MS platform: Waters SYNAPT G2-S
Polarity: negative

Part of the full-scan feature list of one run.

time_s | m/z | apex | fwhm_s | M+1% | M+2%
56 | 398.883 | 3.6e2 | 29 | - | -
72 | 196.895 | 4.1e2 | 32 | - | -
72 | 712.699 | 4.0e2 | 44 | - | -
72 | 296.844 | 3.6e2 | 62 | - | -
72 | 388.784 | 3.5e2 | 29 | - | -
76 | 161.893 | 3.9e2 | 69 | - | -
76 | 238.914 | 3.7e2 | 199 | - | -
76 | 530.787 | 3.3e2 | 20 | - | -
81 | 370.865 | 3.3e2 | 24 | - | -
81 | 464.874 | 2.9e2 | 17 | - | -
84 | 560.789 | 4.1e2 | 77 | - | -
84 | 479.775 | 3.9e2 | 85 | - | -
84 | 462.770 | 3.9e2 | 25 | - | -
84 | 265.826 | 3.9e2 | 40 | - | -
84 | 234.869 | 3.9e2 | 32 | - | -
84 | 306.859 | 3.8e2 | 42 | - | -
84 | 497.780 | 3.4e2 | 73 | - | -
84 | 261.869 | 3.3e2 | 28 | - | -
89 | 537.770 | 3.9e2 | 37 | - | -
89 | 350.856 | 3.8e2 | 32 | - | -
89 | 676.786 | 3.8e2 | 97 | - | -
89 | 743.661 | 2.8e2 | 20 | - | -
89 | 715.702 | 2.6e2 | 28 | - | -
93 | 601.815 | 3.8e2 | 20 | - | -
93 | 245.859 | 3.1e2 | 37 | - | -
93 | 193.908 | 3.0e2 | 37 | - | -
93 | 509.770 | 2.6e2 | 57 | - | -
96 | 418.843 | 4.0e2 | 25 | - | -
96 | 624.793 | 3.8e2 | 37 | - | -
96 | 643.706 | 3.5e2 | 33 | - | -
96 | 158.893 | 3.5e2 | 32 | - | -
96 | 352.831 | 3.3e2 | 28 | - | -
96 | 517.824 | 3.1e2 | 32 | - | -
96 | 557.752 | 2.9e2 | 45 | - | -
101 | 321.855 | 3.8e2 | 89 | - | -
101 | 267.841 | 3.5e2 | 37 | - | -
101 | 398.883 | 3.5e2 | 65 | - | -
101 | 373.881 | 3.0e2 | 25 | - | -
101 | 385.831 | 2.9e2 | 25 | - | -
104 | 371.796 | 4.1e2 | 82 | - | -
104 | 392.891 | 3.1e2 | 37 | - | -
109 | 188.986 | 4.0e2 | 73 | - | -
109 | 628.734 | 2.4e2 | 28 | - | -
113 | 332.866 | 3.8e2 | 44 | - | -
118 | 256.919 | 3.3e2 | 65 | - | -
118 | 257.919 | 2.9e2 | 77 | - | -
121 | 592.828 | 2.9e2 | 28 | - | -
125 | 747.741 | 3.2e2 | 72 | - | -
125 | 200.994 | 2.9e2 | 24 | - | -
125 | 249.961 | 2.6e2 | 37 | - | -
125 | 340.865 | 2.5e2 | 52 | - | -
129 | 497.814 | 4.0e2 | 24 | - | -
129 | 242.908 | 3.7e2 | 50 | - | -
133 | 173.996 | 4.0e2 | 60 | - | -
133 | 264.873 | 3.6e2 | 24 | - | -
133 | 147.939 | 2.8e2 | 32 | - | -
133 | 660.817 | 2.2e2 | 28 | - | -
138 | 666.831 | 4.1e2 | 85 | - | -
138 | 515.787 | 3.2e2 | 45 | - | -
138 | 647.718 | 2.6e2 | 33 | - | -
138 | 279.853 | 2.4e2 | 25 | - | -
146 | 411.788 | 4.0e2 | 33 | - | -
146 | 244.886 | 3.7e2 | 45 | - | -
146 | 501.856 | 3.4e2 | 97 | - | -
146 | 535.837 | 3.1e2 | 25 | - | -
146 | 664.788 | 3.1e2 | 85 | - | -
149 | 433.869 | 3.8e2 | 32 | - | -
149 | 544.820 | 3.6e2 | 25 | - | -
149 | 135.045 | 3.0e2 | 52 | - | -
149 | 575.789 | 2.9e2 | 28 | - | -
149 | 344.811 | 2.8e2 | 72 | - | -
149 | 506.767 | 2.4e2 | 37 | - | -
149 | 610.764 | 2.4e2 | 20 | - | -
153 | 178.050 | 3.9e2 | 82 | - | -
153 | 371.880 | 3.7e2 | 28 | - | -
153 | 196.984 | 2.2e2 | 48 | - | -
158 | 476.837 | 3.7e2 | 48 | - | -
158 | 362.814 | 3.2e2 | 45 | - | -
158 | 377.842 | 3.1e2 | 25 | - | -
158 | 154.947 | 2.7e2 | 28 | - | -
158 | 491.799 | 2.6e2 | 28 | - | -
161 | 559.784 | 3.7e2 | 53 | - | -
161 | 308.857 | 3.7e2 | 53 | - | -
161 | 428.792 | 3.1e2 | 33 | - | -
161 | 193.917 | 2.6e2 | 68 | - | -
166 | 102.971 | 3.6e2 | 80 | - | -
166 | 618.785 | 3.5e2 | 21 | - | -
166 | 373.879 | 2.7e2 | 32 | - | -
166 | 453.851 | 2.7e2 | 60 | - | -
166 | 680.767 | 2.4e2 | 24 | - | -
166 | 675.306 | 2.3e2 | 24 | - | -
166 | 228.892 | 2.2e2 | 65 | - | -
169 | 183.914 | 3.6e2 | 28 | - | -
169 | 299.812 | 3.0e2 | 24 | - | -
174 | 433.874 | 3.4e2 | 20 | - | -
174 | 372.900 | 3.2e2 | 24 | - | -
178 | 404.839 | 3.5e2 | 60 | - | -
178 | 324.905 | 3.2e2 | 62 | - | -
178 | 582.768 | 2.6e2 | 45 | - | -
181 | 687.366 | 3.9e2 | 52 | - | -
181 | 468.850 | 3.0e2 | 73 | - | -
181 | 392.891 | 2.8e2 | 28 | - | -
181 | 391.837 | 2.2e2 | 53 | - | -
181 | 409.812 | 2.2e2 | 37 | - | -
186 | 362.816 | 4.0e2 | 45 | - | -
186 | 422.978 | 3.6e2 | 61 | - | -
186 | 129.976 | 3.4e2 | 50 | - | -
186 | 410.816 | 3.2e2 | 32 | - | -
186 | 230.880 | 3.2e2 | 48 | - | -
186 | 624.796 | 2.8e2 | 57 | - | -
186 | 530.819 | 2.3e2 | 28 | - | -
186 | 226.965 | 2.1e2 | 25 | - | -
190 | 467.851 | 2.8e2 | 50 | - | -
190 | 643.741 | 2.8e2 | 65 | - | -
190 | 491.799 | 2.2e2 | 17 | - | -
194 | 339.825 | 4.0e2 | 53 | - | -
194 | 158.893 | 3.2e2 | 41 | - | -
194 | 238.916 | 2.7e2 | 57 | - | -
194 | 127.014 | 2.5e2 | 45 | - | -
198 | 227.884 | 2.6e2 | 40 | - | -
203 | 235.909 | 3.4e2 | 32 | - | -
203 | 464.873 | 3.1e2 | 77 | - | -
206 | 595.798 | 2.9e2 | 57 | - | -
206 | 546.828 | 2.5e2 | 73 | - | -
206 | 501.857 | 2.4e2 | 25 | - | -
206 | 118.967 | 2.0e2 | 53 | - | -
210 | 261.889 | 2.8e2 | 28 | - | -
214 | 161.894 | 3.7e2 | 202 | - | -
214 | 118.927 | 3.6e2 | 53 | - | -
214 | 224.913 | 3.0e2 | 73 | - | -
214 | 505.832 | 2.7e2 | 53 | - | -
214 | 468.891 | 2.5e2 | 32 | - | -
214 | 477.801 | 2.3e2 | 24 | - | -
214 | 612.791 | 2.1e2 | 24 | - | -
218 | 488.823 | 4.1e2 | 70 | - | -
218 | 321.855 | 3.3e2 | 40 | - | -
218 | 210.949 | 2.8e2 | 33 | - | -
218 | 226.877 | 2.3e2 | 32 | - | -
223 | 411.788 | 4.1e2 | 44 | - | -
223 | 404.842 | 3.7e2 | 57 | - | -
223 | 608.800 | 2.5e2 | 40 | - | -
223 | 447.835 | 2.4e2 | 20 | - | -
226 | 322.886 | 3.6e2 | 73 | - | -
226 | 669.803 | 2.8e2 | 57 | - | -
226 | 308.858 | 2.8e2 | 53 | - | -
226 | 234.872 | 2.7e2 | 20 | - | -
226 | 172.958 | 2.4e2 | 52 | - | -
231 | 206.973 | 4.0e2 | 68 | - | -
231 | 212.001 | 3.0e2 | 57 | - | -
231 | 666.834 | 2.9e2 | 57 | - | -
231 | 680.762 | 2.8e2 | 57 | - | -
231 | 566.806 | 2.5e2 | 77 | - | -
234 | 341.201 | 3.8e2 | 61 | - | -
234 | 114.989 | 3.6e2 | 93 | - | -
238 | 718.842 | 2.5e2 | 73 | - | -
243 | 475.798 | 4.0e2 | 93 | - | -
243 | 317.949 | 3.5e2 | 157 | - | -
243 | 488.828 | 2.8e2 | 21 | - | -
246 | 205.934 | 3.8e2 | 98 | - | -
246 | 236.927 | 3.5e2 | 167 | - | -
246 | 245.894 | 3.5e2 | 40 | - | -
246 | 536.877 | 3.2e2 | 88 | - | -
246 | 276.895 | 3.0e2 | 25 | - | -
246 | 495.838 | 2.5e2 | 28 | - | -
246 | 410.817 | 2.5e2 | 33 | - | -
251 | 604.861 | 3.5e2 | 133 | - | -
251 | 479.775 | 3.1e2 | 68 | - | -
251 | 435.849 | 2.8e2 | 65 | - | -
251 | 113.989 | 2.6e2 | 32 | - | -
254 | 178.051 | 4.1e2 | 92 | - | -
254 | 327.188 | 3.6e2 | 48 | - | -
254 | 445.827 | 3.1e2 | 73 | - | -
254 | 157.930 | 2.7e2 | 48 | - | -
254 | 618.790 | 2.4e2 | 28 | - | -
259 | 627.772 | 3.8e2 | 61 | - | -
259 | 341.194 | 3.8e2 | 28 | - | -
259 | 453.850 | 3.4e2 | 45 | - | -
259 | 491.796 | 3.3e2 | 48 | - | -
259 | 357.870 | 2.8e2 | 102 | - | -
259 | 187.941 | 2.7e2 | 73 | - | -
263 | 234.871 | 4.0e2 | 100 | - | -
263 | 164.927 | 4.0e2 | 48 | - | -
263 | 227.883 | 3.6e2 | 53 | - | -
263 | 372.898 | 3.4e2 | 32 | - | -
263 | 100.926 | 3.2e2 | 53 | - | -
263 | 173.871 | 3.2e2 | 61 | - | -
263 | 468.890 | 3.1e2 | 113 | - | -
263 | 327.904 | 2.5e2 | 44 | - | -
263 | 604.826 | 2.5e2 | 45 | - | -
266 | 478.842 | 4.0e2 | 122 | - | -
266 | 188.988 | 3.8e2 | 35 | - | -
266 | 231.930 | 3.5e2 | 109 | - | -
266 | 409.142 | 3.4e2 | 117 | - | -
266 | 544.792 | 3.0e2 | 17 | - | -
266 | 203.936 | 2.8e2 | 25 | - | -
271 | 408.849 | 4.1e2 | 65 | - | -
271 | 512.850 | 3.9e2 | 45 | - | -
271 | 647.721 | 2.6e2 | 48 | - | -
271 | 556.810 | 2.4e2 | 85 | - | -
275 | 332.918 | 3.1e2 | 61 | - | -
275 | 210.949 | 2.5e2 | 32 | - | -
275 | 349.850 | 2.4e2 | 57 | - | -
275 | 373.881 | 1.6e2 | 40 | - | -
279 | 238.869 | 3.9e2 | 57 | - | -
279 | 129.976 | 2.9e2 | 80 | - | -
279 | 614.814 | 2.1e2 | 25 | - | -
279 | 633.788 | 2.1e2 | 57 | - | -
283 | 329.836 | 3.7e2 | 185 | - | -
283 | 457.790 | 3.2e2 | 33 | - | -
283 | 226.965 | 3.0e2 | 105 | - | -
288 | 226.875 | 2.9e2 | 32 | - | -
288 | 158.893 | 2.6e2 | 32 | - | -
291 | 404.839 | 3.9e2 | 45 | - | -
291 | 318.879 | 3.7e2 | 44 | - | -
291 | 287.889 | 3.6e2 | 33 | - | -
291 | 559.787 | 3.6e2 | 44 | - | -
291 | 235.907 | 2.7e2 | 45 | - | -
291 | 330.838 | 2.6e2 | 20 | - | -
291 | 680.765 | 2.6e2 | 40 | - | -
291 | 738.796 | 2.5e2 | 28 | - | -
295 | 341.192 | 4.1e2 | 85 | - | -
295 | 433.870 | 4.0e2 | 118 | - | -
295 | 439.817 | 3.6e2 | 178 | - | -
295 | 178.949 | 3.6e2 | 102 | - | -
295 | 695.758 | 1.8e2 | 50 | - | -
303 | 114.989 | 3.9e2 | 57 | - | -
303 | 261.889 | 3.0e2 | 37 | - | -
308 | 501.855 | 3.9e2 | 102 | - | -
308 | 575.754 | 3.6e2 | 35 | - | -
308 | 322.883 | 3.1e2 | 57 | - | -
308 | 317.948 | 3.1e2 | 60 | - | -
308 | 430.796 | 3.1e2 | 65 | - | -
308 | 388.871 | 3.0e2 | 45 | - | -
308 | 349.850 | 2.4e2 | 40 | - | -
311 | 229.873 | 2.8e2 | 28 | - | -
311 | 469.812 | 2.6e2 | 41 | - | -
311 | 300.902 | 2.1e2 | 24 | - | -
316 | 323.852 | 3.6e2 | 93 | - | -
316 | 246.884 | 2.4e2 | 60 | - | -
319 | 173.871 | 3.7e2 | 70 | - | -
319 | 433.869 | 3.7e2 | 44 | - | -
319 | 476.836 | 3.3e2 | 65 | - | -
319 | 540.811 | 3.2e2 | 37 | - | -
319 | 113.989 | 2.9e2 | 73 | - | -
319 | 536.832 | 2.8e2 | 33 | - | -
319 | 183.913 | 1.8e2 | 37 | - | -
323 | 167.021 | 3.8e2 | 292 | - | -
323 | 178.978 | 3.8e2 | 20 | - | -
323 | 595.798 | 3.7e2 | 85 | - | -
323 | 611.773 | 3.3e2 | 20 | - | -
323 | 245.894 | 2.7e2 | 68 | - | -
323 | 469.786 | 2.4e2 | 32 | - | -
323 | 244.878 | 2.3e2 | 28 | - | -
328 | 679.787 | 3.3e2 | 32 | - | -
328 | 492.804 | 2.6e2 | 37 | - | -
328 | 248.909 | 2.2e2 | 41 | - | -
331 | 627.768 | 3.2e2 | 48 | - | -
331 | 237.869 | 3.2e2 | 85 | - | -
336 | 468.849 | 3.0e2 | 49 | - | -
336 | 332.877 | 2.7e2 | 41 | - | -
336 | 399.864 | 2.6e2 | 17 | - | -
336 | 196.904 | 2.5e2 | 33 | - | -
336 | 343.870 | 2.0e2 | 40 | - | -
339 | 227.883 | 3.2e2 | 25 | - | -
344 | 330.896 | 3.9e2 | 247 | - | -
344 | 472.829 | 2.6e2 | 57 | - | -
348 | 187.941 | 3.6e2 | 52 | - | -
348 | 283.263 | 2.4e2 | 32 | - | -
348 | 631.175 | 2.4e2 | 53 | - | -
360 | 546.826 | 4.0e2 | 45 | - | -
360 | 464.874 | 3.8e2 | 77 | - | -
360 | 357.865 | 3.5e2 | 28 | - | -
402 | 306.917 | 3.4e2 | 46 | - | -
402 | 238.930 | 3.0e2 | 34 | - | -
414 | 320.034 | 3.0e2 | 69 | - | -
426 | 157.931 | 3.7e2 | 32 | - | -
438 | 404.838 | 4.0e2 | 54 | - | -
438 | 262.911 | 3.7e2 | 58 | - | -
443 | 356.824 | 3.2e2 | 34 | - | -
443 | 562.794 | 2.9e2 | 24 | - | -
451 | 343.870 | 3.7e2 | 86 | - | -
455 | 505.248 | 3.9e2 | 37 | - | -
455 | 793.419 | 3.8e2 | 62 | - | -
455 | 682.797 | 3.4e2 | 58 | - | -
455 | 246.885 | 3.1e2 | 53 | - | -
455 | 327.179 | 3.1e2 | 50 | - | -
455 | 104.953 | 2.6e2 | 50 | - | -
459 | 168.989 | 3.9e2 | 29 | - | -
459 | 711.199 | 3.2e2 | 29 | - | -
463 | 157.931 | 3.1e2 | 25 | - | -
463 | 101.934 | 2.7e2 | 46 | - | -
466 | 509.281 | 3.9e2 | 69 | - | -
471 | 222.841 | 3.3e2 | 29 | - | -
480 | 300.806 | 3.8e2 | 61 | - | -
483 | 333.132 | 3.4e2 | 37 | - | -
483 | 409.260 | 3.3e2 | 24 | - | -
483 | 476.042 | 3.1e2 | 37 | - | -
483 | 684.805 | 2.9e2 | 29 | - | -
488 | 505.245 | 4.0e2 | 58 | - | -
488 | 436.251 | 3.7e2 | 58 | - | -
488 | 340.855 | 3.2e2 | 37 | - | -
488 | 267.142 | 3.1e2 | 29 | - | -
492 | 422.809 | 3.6e2 | 36 | - | -
495 | 551.291 | 3.7e2 | 41 | - | -
500 | 546.275 | 2.9e2 | 29 | - | -
504 | 269.210 | 3.9e2 | 53 | - | -
509 | 616.817 | 3.4e2 | 49 | - | -
509 | 616.849 | 3.2e2 | 37 | - | -
509 | 213.866 | 3.2e2 | 32 | - | -
512 | 258.916 | 3.4e2 | 24 | - | -
524 | 262.910 | 3.6e2 | 37 | - | -
524 | 776.485 | 3.2e2 | 66 | - | -
529 | 326.902 | 3.5e2 | 75 | - | -
533 | 150.916 | 2.6e2 | 29 | - | -
537 | 422.812 | 4.1e2 | 67 | - | -
537 | 442.797 | 3.3e2 | 29 | - | -
550 | 600.845 | 3.9e2 | 70 | - | -
550 | 394.887 | 2.9e2 | 45 | - | -
553 | 548.838 | 2.8e2 | 24 | - | -
562 | 200.986 | 3.9e2 | 29 | - | -
567 | 536.711 | 4.1e2 | 50 | - | -
567 | 818.767 | 4.0e2 | 38 | - | -
567 | 572.753 | 3.5e2 | 29 | - | -
570 | 672.687 | 4.0e2 | 43 | - | -
570 | 724.699 | 3.9e2 | 50 | - | -
570 | 642.746 | 3.4e2 | 145 | - | -
575 | 756.642 | 4.1e2 | 21 | - | -
575 | 432.772 | 3.8e2 | 29 | - | -
575 | 740.666 | 3.6e2 | 41 | - | -
575 | 688.746 | 3.5e2 | 16 | - | -
579 | 505.181 | 3.5e2 | 36 | - | -
582 | 552.773 | 3.9e2 | 49 | - | -
582 | 114.949 | 3.9e2 | 103 | - | -
582 | 670.757 | 2.8e2 | 33 | - | -
587 | 304.825 | 4.0e2 | 38 | - | -
587 | 688.654 | 3.3e2 | 29 | - | -
587 | 474.733 | 3.2e2 | 17 | - | -
591 | 605.868 | 4.0e2 | 42 | - | -
591 | 788.733 | 3.0e2 | 25 | - | -
596 | 220.844 | 3.6e2 | 61 | - | -
596 | 500.759 | 3.2e2 | 17 | - | -
596 | 748.777 | 3.1e2 | 41 | - | -
596 | 612.809 | 3.1e2 | 29 | - | -
599 | 706.802 | 4.0e2 | 20 | - | -
599 | 296.791 | 3.8e2 | 25 | - | -
599 | 826.799 | 3.5e2 | 29 | - | -
599 | 444.799 | 3.3e2 | 41 | - | -
604 | 790.766 | 4.0e2 | 25 | - | -
604 | 166.955 | 3.8e2 | 195 | - | -
604 | 503.226 | 3.7e2 | 32 | - | -
604 | 220.953 | 3.5e2 | 91 | - | -
604 | 545.270 | 3.4e2 | 37 | - | -
604 | 144.045 | 3.4e2 | 34 | - | -
604 | 376.901 | 2.9e2 | 37 | - | -
604 | 647.759 | 2.7e2 | 32 | - | -
611 | 574.764 | 3.7e2 | 62 | - | -
611 | 746.704 | 3.7e2 | 29 | - | -
616 | 474.741 | 4.1e2 | 25 | - | -
616 | 200.985 | 3.2e2 | 25 | - | -
616 | 202.882 | 2.3e2 | 41 | - | -
616 | 532.777 | 2.0e2 | 32 | - | -
616 | 664.823 | 1.7e2 | 32 | - | -
620 | 158.939 | 3.7e2 | 74 | - | -
620 | 653.774 | 3.0e2 | 49 | - | -
625 | 736.749 | 3.4e2 | 20 | - | -
628 | 280.909 | 3.8e2 | 25 | - | -
628 | 183.011 | 3.7e2 | 44 | - | -
628 | 772.715 | 2.9e2 | 54 | - | -
633 | 239.066 | 2.8e2 | 49 | - | -
636 | 236.960 | 3.7e2 | 188 | - | -
636 | 526.762 | 3.7e2 | 40 | - | -
636 | 135.895 | 3.2e2 | 33 | - | -
636 | 209.078 | 2.8e2 | 33 | - | -
636 | 176.894 | 2.1e2 | 24 | - | -
640 | 544.814 | 3.8e2 | 37 | - | -
640 | 417.875 | 3.1e2 | 37 | - | -
640 | 234.970 | 2.3e2 | 49 | - | -
648 | 644.752 | 3.8e2 | 45 | - | -
648 | 333.920 | 3.3e2 | 20 | - | -
648 | 422.815 | 2.3e2 | 37 | - | -
653 | 128.035 | 2.1e2 | 45 | - | -
657 | 172.957 | 3.0e2 | 69 | - | -
657 | 386.933 | 2.4e2 | 28 | - | -
657 | 521.908 | 2.1e2 | 20 | - | -
661 | 513.306 | 3.8e2 | 45 | - | -
661 | 836.661 | 2.6e2 | 44 | - | -
665 | 380.828 | 3.1e2 | 77 | - | -
665 | 173.082 | 2.8e2 | 37 | - | -
665 | 742.833 | 2.4e2 | 69 | - | -
668 | 798.799 | 2.7e2 | 33 | - | -
673 | 502.829 | 4.1e2 | 33 | - | -
673 | 453.921 | 3.5e2 | 117 | - | -
673 | 814.681 | 3.4e2 | 74 | - | -
673 | 149.995 | 3.0e2 | 24 | - | -
673 | 213.037 | 3.0e2 | 73 | - | -
673 | 146.920 | 2.3e2 | 28 | - | -
673 | 115.920 | 2.1e2 | 28 | - | -
681 | 501.838 | 3.7e2 | 94 | - | -
685 | 721.768 | 3.7e2 | 60 | - | -
685 | 764.793 | 3.6e2 | 37 | - | -
